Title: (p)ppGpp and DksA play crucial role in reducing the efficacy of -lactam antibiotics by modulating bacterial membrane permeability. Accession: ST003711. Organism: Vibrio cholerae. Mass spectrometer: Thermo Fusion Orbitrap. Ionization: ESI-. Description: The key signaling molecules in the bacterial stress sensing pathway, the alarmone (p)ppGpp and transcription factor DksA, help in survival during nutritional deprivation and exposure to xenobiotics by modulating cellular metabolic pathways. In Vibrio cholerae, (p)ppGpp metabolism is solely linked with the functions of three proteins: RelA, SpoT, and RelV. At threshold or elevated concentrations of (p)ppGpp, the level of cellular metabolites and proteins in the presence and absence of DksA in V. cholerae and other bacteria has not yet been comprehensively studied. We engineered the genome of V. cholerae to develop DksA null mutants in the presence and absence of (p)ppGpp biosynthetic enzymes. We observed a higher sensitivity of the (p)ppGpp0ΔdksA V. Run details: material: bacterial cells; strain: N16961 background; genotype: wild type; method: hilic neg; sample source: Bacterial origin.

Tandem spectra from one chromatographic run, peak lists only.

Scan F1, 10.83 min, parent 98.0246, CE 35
55.5499 77
55.6073 79
63.8517 78
76.5970 71
79.9399 68
98.0243 100

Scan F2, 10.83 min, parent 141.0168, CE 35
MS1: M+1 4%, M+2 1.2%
59.0135 100

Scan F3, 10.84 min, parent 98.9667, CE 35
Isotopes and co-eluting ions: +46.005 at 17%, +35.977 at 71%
59.0134 53
60.9928 100
60.9942 23
79.0698 20

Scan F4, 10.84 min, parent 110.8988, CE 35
57.7012 92
62.0341 94
62.3188 90
81.1876 93
85.7944 88
91.5172 100

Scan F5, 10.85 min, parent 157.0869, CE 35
59.0135 100

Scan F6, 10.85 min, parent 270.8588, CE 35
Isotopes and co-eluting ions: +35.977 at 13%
59.0134 100
101.1076 84
110.8775 75
229.9153 83

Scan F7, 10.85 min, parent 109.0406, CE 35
54.6211 100
55.6922 78
60.5773 99
67.0298 95
79.4557 82
92.0499 91
94.2388 91
101.8220 94
105.9933 78

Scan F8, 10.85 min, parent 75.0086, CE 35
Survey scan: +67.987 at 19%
50.6645 29
51.3570 29
71.7832 34
73.4668 37
75.0083 100

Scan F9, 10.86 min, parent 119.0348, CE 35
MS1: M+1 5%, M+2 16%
59.0135 100

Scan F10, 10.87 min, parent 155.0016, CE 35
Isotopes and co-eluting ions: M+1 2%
59.0135 100

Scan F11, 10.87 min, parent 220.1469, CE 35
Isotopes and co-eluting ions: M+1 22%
59.0134 40
76.0690 33
108.0988 29
118.8819 31
152.9032 26
160.9413 28
205.1228 36
220.1462 100

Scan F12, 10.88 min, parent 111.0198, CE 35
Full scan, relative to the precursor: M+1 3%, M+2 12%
53.8668 85
56.6330 100
58.0759 92
60.1912 84
60.6047 85
70.1036 99
88.8201 88
89.7261 89
90.4714 93

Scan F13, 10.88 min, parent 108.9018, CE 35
50.8389 88
52.1371 87
59.2118 81
59.8187 90
72.6731 100
75.2233 87
90.6129 86

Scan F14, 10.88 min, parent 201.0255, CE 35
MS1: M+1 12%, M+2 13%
59.0135 100
59.7683 23
62.2263 22
62.9506 25
88.3980 18
94.2998 20
113.8576 23
173.5425 39

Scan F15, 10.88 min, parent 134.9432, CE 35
59.0134 100
68.8838 32
80.9711 39
99.9251 70
105.0492 34

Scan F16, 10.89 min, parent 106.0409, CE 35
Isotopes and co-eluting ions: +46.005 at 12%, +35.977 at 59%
59.0135 100
60.0167 18
65.0140 15
86.8911 8
106.0405 10

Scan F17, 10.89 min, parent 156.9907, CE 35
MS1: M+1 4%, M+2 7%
59.0135 100

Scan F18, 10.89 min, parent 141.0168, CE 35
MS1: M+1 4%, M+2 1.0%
59.0135 100

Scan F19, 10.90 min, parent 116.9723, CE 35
59.0134 100
63.8878 28
73.0290 63
99.9252 61
104.9985 30

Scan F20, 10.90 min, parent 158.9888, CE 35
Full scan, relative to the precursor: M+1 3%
59.0135 100
61.0176 5

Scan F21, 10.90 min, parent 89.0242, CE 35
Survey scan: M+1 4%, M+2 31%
50.7330 27
52.7919 33
52.9802 32
53.1564 29
57.2240 37
57.2283 38
63.6077 33
67.3623 36
69.5629 31
69.6670 34
72.1752 32
89.0238 100

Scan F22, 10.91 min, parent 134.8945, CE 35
59.0134 43
99.9253 46
107.0359 40
134.8944 100

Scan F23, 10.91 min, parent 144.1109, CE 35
58.0207 70
59.0133 87
61.9879 100
95.0306 76
120.0219 79
139.0003 65

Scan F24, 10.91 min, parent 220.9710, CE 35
58.9373 41
59.0134 100
149.9790 62
149.9974 77
150.0098 66
150.9480 57
166.9830 100
167.1379 43
172.0127 45
175.8110 44

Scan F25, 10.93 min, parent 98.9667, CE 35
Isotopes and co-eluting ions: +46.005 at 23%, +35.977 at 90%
50.9924 22
59.0134 52
60.9928 100
77.4780 21
83.1235 21
83.5213 21
90.4422 19
92.3336 22
97.2018 22

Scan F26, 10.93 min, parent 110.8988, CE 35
74.0974 84
104.0473 100
108.0630 97

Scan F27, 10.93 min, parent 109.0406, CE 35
50.1567 87
62.9749 90
81.6018 100
86.1796 91
92.7067 88

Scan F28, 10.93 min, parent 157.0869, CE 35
59.0135 100

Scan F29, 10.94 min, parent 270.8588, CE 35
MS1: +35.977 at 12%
51.2975 80
59.0133 91
65.3578 71
88.3864 65
133.3587 100
134.6502 78
173.5417 100
185.5533 75
205.9481 71
209.1885 77
267.3597 79

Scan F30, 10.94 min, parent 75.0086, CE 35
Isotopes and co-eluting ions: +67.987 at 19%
71.4579 73
75.0084 100

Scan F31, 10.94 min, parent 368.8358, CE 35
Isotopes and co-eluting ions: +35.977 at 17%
59.0134 63
68.9532 49
89.1092 52
116.9718 83
132.9456 100
282.1914 57

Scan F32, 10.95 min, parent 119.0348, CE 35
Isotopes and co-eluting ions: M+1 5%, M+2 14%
59.0135 100

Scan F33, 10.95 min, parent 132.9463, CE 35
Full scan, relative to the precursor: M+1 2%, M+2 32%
50.4415 14
53.0191 16
59.0135 100
65.7586 13
71.2155 14
100.2405 16
101.5457 14
115.0032 28
118.2007 15

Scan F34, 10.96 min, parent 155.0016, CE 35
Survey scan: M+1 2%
59.0135 100

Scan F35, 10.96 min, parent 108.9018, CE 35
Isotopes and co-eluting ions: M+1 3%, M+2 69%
64.6629 59
66.3610 52
67.0297 100
78.9011 60
103.8278 57

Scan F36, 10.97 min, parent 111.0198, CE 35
74.7012 69
77.1104 70
111.0195 100

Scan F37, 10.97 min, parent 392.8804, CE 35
57.9616 21
59.0135 100
156.9901 26
171.9342 19
220.8771 24
233.8527 23
240.2437 20
263.0696 21
271.8385 20
355.2471 23
369.0627 21

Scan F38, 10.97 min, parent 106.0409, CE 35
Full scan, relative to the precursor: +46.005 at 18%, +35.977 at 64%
59.0135 100
60.0167 15
65.0141 16
91.8999 11
106.0406 12

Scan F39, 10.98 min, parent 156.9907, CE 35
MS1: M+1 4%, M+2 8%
59.0135 100

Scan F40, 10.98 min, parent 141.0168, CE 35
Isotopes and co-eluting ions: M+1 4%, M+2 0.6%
59.0135 100

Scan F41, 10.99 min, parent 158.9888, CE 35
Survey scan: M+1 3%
59.0135 100

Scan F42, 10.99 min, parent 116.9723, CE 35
59.0134 100
73.0290 26
99.9252 26
102.1308 26

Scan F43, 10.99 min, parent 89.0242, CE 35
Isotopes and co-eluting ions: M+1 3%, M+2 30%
52.7049 82
56.0308 80
68.6052 84
89.0239 100

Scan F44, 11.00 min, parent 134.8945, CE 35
59.0134 32
71.0182 18
75.9833 16
99.9253 32
107.0357 20
134.8942 100

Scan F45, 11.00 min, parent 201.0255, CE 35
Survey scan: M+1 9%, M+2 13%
52.9029 16
59.0135 100
65.9543 16
73.0202 14
79.9230 15
91.9605 13
160.9751 16
163.1799 14
165.1746 16
183.9461 17

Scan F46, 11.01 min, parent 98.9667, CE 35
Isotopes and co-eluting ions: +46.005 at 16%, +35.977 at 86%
51.3695 25
55.1278 21
57.4690 20
59.0134 63
60.9926 100
66.3193 21
66.7659 29
72.0090 23
73.4966 22

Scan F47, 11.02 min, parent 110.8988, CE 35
53.6585 95
64.1117 83
67.1763 76
67.3893 80
75.6728 100
76.6121 72
103.0932 79

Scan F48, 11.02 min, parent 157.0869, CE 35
59.0135 100

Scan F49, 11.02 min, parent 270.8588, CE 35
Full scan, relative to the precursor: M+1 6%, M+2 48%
59.0135 100
65.9208 75
88.0400 75
92.0090 74
132.9463 82

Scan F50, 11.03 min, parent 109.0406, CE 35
51.2565 88
52.8914 100
61.0327 80
69.4156 93

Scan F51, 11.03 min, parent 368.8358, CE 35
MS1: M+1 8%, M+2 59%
52.1416 93
56.3795 78
59.0134 100
59.5930 86
64.9398 87
78.1382 81
94.5612 78
142.2742 89
234.5485 90
